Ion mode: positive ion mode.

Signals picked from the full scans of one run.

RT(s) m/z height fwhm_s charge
397 810.594 5.5e3 25 1
397 390.275 4.2e3 2 -
397 522.239 4.0e3 5 -
398 780.537 8.2e3 4 1
398 546.332 4.7e3 3 -
398 505.317 3.7e3 3 2
398 586.325 9.2e3 3 -
398 273.667 2.2e4 4 2
398 525.314 1.2e4 3 2
398 511.276 7.5e3 2 -
398 655.329 5.6e3 3 1
399 548.608 2.2e4 3 -
399 632.323 1.1e4 3 1
399 285.674 9.3e3 4 -
399 335.638 5.4e3 4 -
399 286.172 3.9e3 3 -
399 253.633 1.0e4 4 2
399 368.352 8.8e3 3 -
399 490.289 8.6e3 3 -
399 463.210 3.9e3 5 -
399 471.330 3.7e3 25 -
400 736.486 6.9e3 4 1
400 343.286 4.7e3 11 -
400 375.250 4.6e3 3 -
400 229.139 4.5e3 14 -
400 440.374 4.3e3 3 1
401 274.656 2.6e4 4 2
401 594.309 5.5e3 3 -
401 440.368 5.2e3 2 -
402 167.012 8.1e3 30 -
402 692.456 7.2e3 4 1
402 239.966 4.9e3 29 -
402 343.225 6.6e3 3 1
402 255.945 6.2e3 8 -
402 394.350 5.0e3 4 1
402 722.504 4.4e3 5 1
402 150.100 4.2e3 5 -
403 350.326 2.4e4 4 1
403 349.295 1.8e4 3 -
403 151.096 8.2e3 3 -
403 345.195 3.8e3 3 -
403 252.136 5.1e3 4 -
403 389.221 4.1e3 4 -
403 228.233 1.4e4 3 -
404 474.295 5.4e3 4 -
404 648.433 6.3e3 4 1
404 245.635 6.1e3 5 2
404 426.357 5.6e3 4 -
404 678.475 5.1e3 5 1
405 142.977 1.9e4 30 -
405 634.450 6.7e3 5 1
406 665.461 5.8e3 10 -
406 143.996 1.0e4 31 -
406 581.365 8.3e3 9 -
406 331.262 7.4e3 6 1
406 604.409 5.2e3 3 1
406 115.963 8.5e3 63 -
406 590.424 7.8e3 5 1
406 128.019 5.3e3 31 -
406 266.641 4.1e3 3 -
407 546.399 6.8e3 5 1
408 110.008 1.1e4 31 -
408 528.279 4.8e3 3 1
408 512.309 1.1e4 4 1
408 534.390 9.6e3 4 1
408 264.644 8.4e3 3 -
408 287.662 9.6e3 4 -
408 485.235 8.4e3 4 -
408 558.353 7.3e3 3 -
408 362.245 4.4e3 3 -
409 184.003 6.9e3 21 -
409 560.381 4.7e3 5 -
409 234.040 4.5e3 22 -
409 502.372 4.2e3 5 1
409 577.520 3.9e3 8 -
409 752.517 3.7e3 10 -
409 644.376 8.2e3 5 1
409 413.277 4.4e3 3 -
409 463.303 4.0e3 5 -
409 625.391 6.0e3 14 -
409 255.945 5.7e3 10 -
410 419.275 4.7e3 6 -
410 360.362 1.3e4 3 1
410 229.139 4.6e3 9 -
410 627.533 5.9e3 22 -
410 516.358 4.2e3 4 1
411 427.305 4.4e3 10 -
411 428.746 4.4e3 2 -
411 229.142 4.0e3 3 -
411 362.237 3.8e3 10 -
411 450.356 2.2e4 3 1
411 474.295 1.1e4 4 1
411 245.635 9.7e3 3 2
411 603.534 5.3e3 18 -
411 313.272 4.9e3 8 -
411 447.216 4.5e3 3 -
411 574.387 1.4e4 4 1
412 324.289 6.3e3 4 1
412 346.270 5.6e3 3 1
412 722.516 3.9e3 4 1
